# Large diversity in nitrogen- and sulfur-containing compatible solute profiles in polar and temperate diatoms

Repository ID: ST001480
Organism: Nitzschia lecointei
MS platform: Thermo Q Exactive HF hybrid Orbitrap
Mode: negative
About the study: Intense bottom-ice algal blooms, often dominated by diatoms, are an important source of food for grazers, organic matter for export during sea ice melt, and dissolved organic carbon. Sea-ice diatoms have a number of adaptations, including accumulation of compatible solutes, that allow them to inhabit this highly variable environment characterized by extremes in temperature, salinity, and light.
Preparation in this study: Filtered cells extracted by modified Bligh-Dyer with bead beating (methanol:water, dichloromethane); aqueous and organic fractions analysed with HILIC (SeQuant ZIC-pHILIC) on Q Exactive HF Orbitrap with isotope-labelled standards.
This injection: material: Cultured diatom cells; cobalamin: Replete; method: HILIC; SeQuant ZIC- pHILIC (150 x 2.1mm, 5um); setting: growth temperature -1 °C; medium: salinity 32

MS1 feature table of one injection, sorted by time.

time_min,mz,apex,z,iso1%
14.26,63.999,1.5e5,-,-
14.26,173.009,1.2e5,-,-
14.27,61.998,2.0e5,-,-
14.27,189.040,2.0e5,-,-
14.29,115.039,1.4e5,-,-
14.29,85.028,1.3e5,-,-
14.29,73.028,1.2e5,-,-
14.29,146.024,1.2e5,-,-
14.30,60.974,1.4e5,-,-
14.34,238.879,1.3e5,-,-
14.34,190.073,1.3e5,-,-
14.35,114.935,1.2e5,-,-
14.35,123.901,8.5e4,-,-
14.37,209.009,3.6e5,-,-
14.37,165.019,3.5e5,-,-
14.37,108.019,1.2e5,-,-
14.40,213.074,2.1e5,-,-
14.41,175.024,3.3e5,-,-
14.41,234.872,1.6e5,-,-
14.41,61.009,1.6e5,-,-
14.43,95.979,1.8e5,-,-
14.43,60.980,1.7e5,-,-
14.45,143.107,1.8e5,-,-
14.45,87.019,1.2e5,-,-
14.46,60.957,3.5e5,-,-
14.46,240.871,2.2e5,-,-
14.46,117.928,1.8e5,-,-
14.46,112.998,1.6e5,-,-
14.48,60.979,2.6e5,-,-
14.48,171.011,1.3e5,-,-
14.48,242.873,1.0e5,-,-
14.49,238.870,1.6e5,-,-
14.49,60.973,1.3e5,-,-
14.51,66.009,4.0e5,-,-
14.51,108.019,3.3e5,-,-
14.51,173.083,2.1e5,-,-
14.51,172.062,1.7e5,-,-
14.51,108.039,1.3e5,-,-
14.51,146.035,1.2e5,-,-
14.53,88.987,4.4e5,-,-
14.53,116.024,1.7e5,-,-
14.53,123.019,1.7e5,-,-
14.53,161.046,1.4e5,-,-
14.53,133.040,1.3e5,-,-
14.53,101.060,1.2e5,-,-
14.53,115.075,1.1e5,-,-
14.54,61.027,3.3e5,-,-
14.54,227.480,2.0e5,-,-
14.54,239.871,1.2e5,-,-
14.56,90.009,3.6e5,-,-
14.56,89.013,1.8e5,-,-
14.56,72.992,9.5e4,-,-
14.57,172.976,1.7e5,-,-
14.57,237.871,1.6e5,-,-
14.57,194.930,1.3e5,-,-
14.59,210.908,1.2e5,-,-
14.59,133.059,1.1e5,-,-
14.61,114.935,1.2e5,-,-
14.61,119.060,1.0e5,-,-
14.62,61.998,2.4e5,-,-
14.62,134.981,1.2e5,-,-
14.62,223.024,1.1e5,-,-
14.65,166.054,2.0e5,-,-
14.65,386.034,1.8e5,-,-
14.67,228.089,1.6e5,-,-
14.67,210.078,1.5e5,-,-
14.67,161.083,1.1e5,-,-
14.70,137.940,1.9e5,-,-
14.72,92.024,7.0e5,-,-
14.72,175.062,4.2e5,-,-
14.72,66.009,3.7e5,-,-
14.72,198.078,3.1e5,-,-
14.72,146.035,2.0e5,-,-
14.72,190.073,2.0e5,-,-
14.72,216.089,1.5e5,-,-
14.72,183.067,1.5e5,-,-
14.72,94.029,1.2e5,-,-
14.74,120.056,6.9e5,-,-
14.74,163.062,6.9e5,-,-
14.74,121.051,6.5e5,-,-
14.74,134.035,6.5e5,-,-
14.74,118.040,6.2e5,-,-
14.74,130.040,6.1e5,-,-
14.74,150.066,5.6e5,-,-
14.74,171.067,4.9e5,-,-
14.74,133.051,4.7e5,-,-
14.74,122.035,4.6e5,-,-
14.74,186.078,3.8e5,-,-
14.74,95.024,3.8e5,-,-
14.74,124.051,3.3e5,-,-
14.74,189.078,2.9e5,-,-
14.74,173.046,2.1e5,-,-
14.74,119.024,2.1e5,-,-
14.74,96.056,1.8e5,-,-
14.74,135.055,1.7e5,-,-
14.74,108.056,1.7e5,-,-
14.74,119.060,1.5e5,-,-
14.74,152.046,1.4e5,-,-
14.74,213.088,1.4e5,-,-
14.74,140.046,1.3e5,-,-
14.74,108.039,1.2e5,-,-
14.74,114.935,1.1e5,-,-
14.75,69.008,2.0e5,-,-
14.75,188.954,1.1e5,-,-
14.77,60.967,5.5e5,-,-
14.77,60.979,2.6e5,-,-
14.77,61.005,2.4e5,-,-
14.78,61.017,5.7e5,-,-
14.78,65.997,3.0e5,-,-
14.78,194.905,2.2e5,-,-
14.78,137.035,1.8e5,-,-
14.78,194.930,1.1e5,-,-
14.78,72.992,1.1e5,-,-
14.78,110.024,9.5e4,-,-
14.80,404.131,1.7e5,-,-
14.80,171.012,1.2e5,-,-
14.81,61.003,4.0e5,-,-
14.83,60.869,6.2e5,-,-
14.83,176.932,2.4e5,-,-
14.83,87.019,1.1e5,-,-
14.85,60.974,1.6e5,-,-
14.85,206.163,1.2e5,-,-
14.86,190.974,1.2e5,-,-
14.86,96.969,1.0e5,-,-
14.88,238.948,1.2e5,-,-
14.91,61.017,3.5e5,-,-
14.91,61.027,2.5e5,-,-
14.91,249.970,1.8e5,-,-
14.92,63.999,1.6e5,-,-
14.92,157.012,9.1e4,-,-
14.94,101.060,1.2e5,-,-
14.94,138.019,9.2e4,-,-
14.96,166.061,1.5e5,-,-
14.96,61.010,1.3e5,-,-
14.96,194.930,1.3e5,-,-
14.96,133.984,1.2e5,-,-
14.96,228.089,1.1e5,-,-
14.96,164.082,8.6e4,-,-
14.97,60.967,6.4e5,-,-
14.97,107.037,1.4e5,-,-
14.97,242.904,1.1e5,-,-
14.97,133.059,8.8e4,-,-
15.00,133.040,2.2e5,-,-
15.00,201.078,1.9e5,-,-
15.00,114.935,1.5e5,-,-
15.00,152.046,1.2e5,-,-
15.02,91.021,1.6e5,-,-
15.03,72.008,1.3e5,-,-
15.05,210.078,1.8e5,-,-
15.05,94.029,1.2e5,-,-
15.07,227.475,2.0e5,-,-
15.07,89.013,1.7e5,-,-
15.07,191.057,1.3e5,-,-
15.07,112.998,1.2e5,-,-
15.07,210.908,9.3e4,-,-
15.10,134.071,1.8e5,-,-
15.10,183.067,1.2e5,-,-
15.10,171.012,1.1e5,-,-
15.11,238.949,1.4e5,-,-
15.11,206.952,1.4e5,-,-
15.13,60.973,1.9e5,-,-
15.14,187.062,3.2e5,-,-
15.14,225.089,1.6e5,-,-
15.14,166.061,1.5e5,-,-
15.14,165.078,1.1e5,-,-
15.16,162.067,3.2e5,-,-
15.16,144.056,3.1e5,-,-
15.16,61.017,2.5e5,-,-
15.16,73.028,1.4e5,-,-
15.16,184.062,1.3e5,-,-
15.16,133.059,1.2e5,-,-
15.16,101.060,1.0e5,-,-
15.17,148.952,1.3e5,-,-
15.19,134.981,1.7e5,-,-
15.19,173.083,1.5e5,-,-
15.21,80.964,5.9e5,-,-
15.22,191.019,8.8e4,-,-
15.24,61.005,2.5e5,-,-
15.24,214.080,2.4e5,-,-
15.25,108.056,1.2e5,-,-
15.27,133.984,1.3e5,-,-
15.28,188.954,1.2e5,-,-
15.30,91.021,1.3e5,-,-
15.30,114.935,1.3e5,-,-
15.31,61.027,3.1e5,-,-
15.31,60.979,2.0e5,-,-
15.33,158.993,1.6e5,-,-
15.33,117.018,1.3e5,-,-
15.35,60.869,6.9e5,-,-
15.35,63.999,1.6e5,-,-
15.35,87.019,1.3e5,-,-
15.35,157.012,1.1e5,-,-
15.36,69.008,1.3e5,-,-
15.36,206.163,1.1e5,-,-
15.39,122.035,6.4e5,-,-
15.39,107.024,5.0e5,-,-
15.39,159.067,4.8e5,-,-
15.39,173.046,2.5e5,-,-
15.39,201.078,1.0e5,-,-
15.39,174.067,8.8e4,-,-
15.41,227.477,2.0e5,-,-
15.41,143.107,1.4e5,-,-
15.42,339.905,9.5e4,-,-
15.42,200.094,8.5e4,-,-
15.46,60.869,6.3e5,-,-
15.46,214.081,2.4e5,-,-
15.46,61.003,2.3e5,-,-
15.46,206.952,1.5e5,-,-
15.46,61.010,1.4e5,-,-
15.46,112.039,1.1e5,-,-
15.47,188.954,1.3e5,-,-
15.49,135.055,1.7e5,-,-
15.49,107.037,1.4e5,-,-
15.53,114.935,1.3e5,-,-
15.55,104.024,1.3e5,-,-
15.56,190.073,2.3e5,-,-
15.56,101.060,1.1e5,-,-
15.56,184.062,9.0e4,-,-
15.58,114.935,1.8e5,-,-
15.58,60.973,1.5e5,-,-
15.60,82.040,6.9e5,-,-
15.60,157.051,6.5e5,-,-
15.60,124.051,6.1e5,-,-
15.60,150.066,6.1e5,-,-
15.60,95.024,5.3e5,-,-
15.60,110.035,5.0e5,-,-
15.60,65.997,4.7e5,-,-
15.60,108.019,4.4e5,-,-
15.60,147.067,4.3e5,-,-
15.60,121.040,3.9e5,-,-
15.60,149.046,3.8e5,-,-
15.60,99.019,3.7e5,-,-
15.60,111.019,3.3e5,-,-
15.60,177.078,3.1e5,-,-
15.60,97.040,2.7e5,-,-
15.60,172.062,2.4e5,-,-
15.60,134.071,2.1e5,-,-
15.60,173.083,2.1e5,-,-
15.60,140.046,2.1e5,-,-
15.60,87.019,2.1e5,-,-
15.60,166.061,2.1e5,-,-
15.60,67.029,2.1e5,-,-
15.60,152.046,2.0e5,-,-
15.60,84.019,1.9e5,-,-
15.60,173.046,1.8e5,-,-
15.60,150.030,1.7e5,-,-
15.60,165.078,1.5e5,-,-
15.60,123.019,1.5e5,-,-
15.60,164.046,1.5e5,-,-
15.60,98.035,1.4e5,-,-
15.60,138.030,1.4e5,-,-
15.60,72.992,1.2e5,-,-
15.60,135.030,1.2e5,-,-
15.60,117.018,1.2e5,-,-
15.61,113.035,1.6e5,-,-
15.61,115.075,1.4e5,-,-
15.61,84.008,1.2e5,-,-
15.64,121.028,3.7e5,-,-
15.64,88.003,1.2e5,-,-
15.66,227.478,1.9e5,-,-
15.66,61.998,1.6e5,-,-
15.66,72.008,1.2e5,-,-
15.67,60.869,6.5e5,-,-
15.67,61.016,4.1e5,-,-
15.67,194.930,8.9e4,-,-
15.69,89.023,1.3e5,-,-
15.70,134.981,1.7e5,-,-
15.72,60.967,6.3e5,-,-
15.72,61.017,4.0e5,-,-
15.74,183.067,1.5e5,-,-
15.74,174.067,1.3e5,-,-
15.74,188.954,1.3e5,-,-
15.74,143.107,1.2e5,-,-
15.77,237.124,1.7e5,-,-
15.77,191.019,1.5e5,-,-
15.78,205.073,1.1e5,-,-
15.78,110.024,9.5e4,-,-
15.80,209.030,1.2e5,-,-
15.81,164.046,1.4e5,-,-
15.81,110.043,1.3e5,-,-
15.83,61.005,2.3e5,-,-
15.85,89.023,1.4e5,-,-
15.86,60.979,2.6e5,-,-
15.86,95.979,1.1e5,-,-
15.88,80.964,6.2e5,-,-
15.91,60.869,6.8e5,-,-
15.91,115.039,9.3e4,-,-
15.92,61.010,1.2e5,-,-
15.92,88.003,1.2e5,-,-
15.92,140.046,1.1e5,-,-
15.94,60.967,4.2e5,-,-
15.94,61.017,2.8e5,-,-
15.95,201.078,1.9e5,-,-
15.95,210.078,1.6e5,-,-
15.97,137.940,2.0e5,-,-
15.97,123.901,1.0e5,-,-
15.97,176.932,1.0e5,-,-
15.99,227.476,2.1e5,-,-
16.00,144.056,3.4e5,-,-
16.00,202.073,2.2e5,-,-
16.00,119.060,1.8e5,-,-
16.00,183.067,1.4e5,-,-
16.00,164.082,1.1e5,-,-
16.00,205.073,1.0e5,-,-
16.02,161.083,1.3e5,-,-
16.03,96.056,1.7e5,-,-
16.03,84.019,1.6e5,-,-
16.03,110.043,1.4e5,-,-
16.03,135.030,1.0e5,-,-
16.05,135.944,2.9e5,-,-
16.05,141.001,1.4e5,-,-
16.06,140.046,1.9e5,-,-
16.06,225.089,1.5e5,-,-
16.06,112.998,1.4e5,-,-
16.06,87.019,1.3e5,-,-
16.09,185.083,1.4e5,-,-
16.09,191.093,1.3e5,-,-
16.11,122.035,7.1e5,-,-
16.11,66.009,6.6e5,-,-
16.11,163.062,6.2e5,-,-
16.11,95.024,5.6e5,-,-
16.11,150.066,5.5e5,-,-
16.11,110.035,5.3e5,-,-
16.11,82.040,5.2e5,-,-
16.11,86.024,4.8e5,-,-
16.11,125.035,4.5e5,-,-
16.11,108.019,4.5e5,-,-
16.11,162.067,4.2e5,-,-
16.11,175.062,4.2e5,-,-
16.11,147.067,4.0e5,-,-
16.11,186.078,3.7e5,-,-
16.11,138.066,3.2e5,-,-
16.11,214.081,3.1e5,-,-
16.11,149.046,3.1e5,-,-
16.11,150.030,3.0e5,-,-
16.11,67.029,2.6e5,-,-
16.11,164.046,2.6e5,-,-
16.11,137.035,2.6e5,-,-
16.11,76.003,2.5e5,-,-
16.11,69.008,2.4e5,-,-
16.11,166.061,2.3e5,-,-
16.11,216.089,2.1e5,-,-
16.11,111.019,2.1e5,-,-
16.11,173.083,1.9e5,-,-
16.11,135.055,1.9e5,-,-
16.11,113.035,1.9e5,-,-
16.11,191.057,1.9e5,-,-
16.11,120.019,1.8e5,-,-
16.11,84.008,1.8e5,-,-
16.11,165.077,1.8e5,-,-
16.11,184.062,1.8e5,-,-
16.11,108.056,1.8e5,-,-
16.11,94.029,1.6e5,-,-
16.11,134.071,1.6e5,-,-
16.11,76.987,1.5e5,-,-
16.11,98.035,1.3e5,-,-
16.11,100.039,1.2e5,-,-
16.11,115.075,1.2e5,-,-
16.11,242.105,1.1e5,-,-
16.11,200.094,1.1e5,-,-
16.11,85.028,1.1e5,-,-
16.13,121.051,6.9e5,-,-
16.13,118.040,6.4e5,-,-
16.13,61.017,5.7e5,-,-
16.13,133.051,5.3e5,-,-
16.13,123.055,4.9e5,-,-
16.13,111.055,3.9e5,-,-
16.13,121.040,3.2e5,-,-
16.13,213.074,2.1e5,-,-
16.13,152.046,1.8e5,-,-
16.13,138.030,1.4e5,-,-
16.14,61.017,3.6e5,-,-
16.14,61.027,2.9e5,-,-
16.14,146.072,2.5e5,-,-
16.14,171.011,1.6e5,-,-
16.14,196.062,1.3e5,-,-
16.14,228.089,1.3e5,-,-
16.14,135.067,9.3e4,-,-
16.14,116.933,7.7e4,-,-
16.19,61.027,2.9e5,-,-
16.22,130.040,6.3e5,-,-
16.22,60.957,2.6e5,-,-
16.22,133.040,2.5e5,-,-
16.22,198.078,2.4e5,-,-
16.22,89.013,1.9e5,-,-
16.22,115.029,1.4e5,-,-
16.22,134.981,1.2e5,-,-
16.24,157.051,5.7e5,-,-
16.24,171.067,5.7e5,-,-
16.24,107.024,5.7e5,-,-
16.24,90.009,5.5e5,-,-
16.24,159.067,5.1e5,-,-
16.24,108.019,4.8e5,-,-
16.24,93.008,4.2e5,-,-
16.24,160.051,3.1e5,-,-
16.24,116.024,3.1e5,-,-
16.24,152.046,2.6e5,-,-
16.24,146.035,2.5e5,-,-
16.24,76.003,2.2e5,-,-
16.24,69.008,2.2e5,-,-
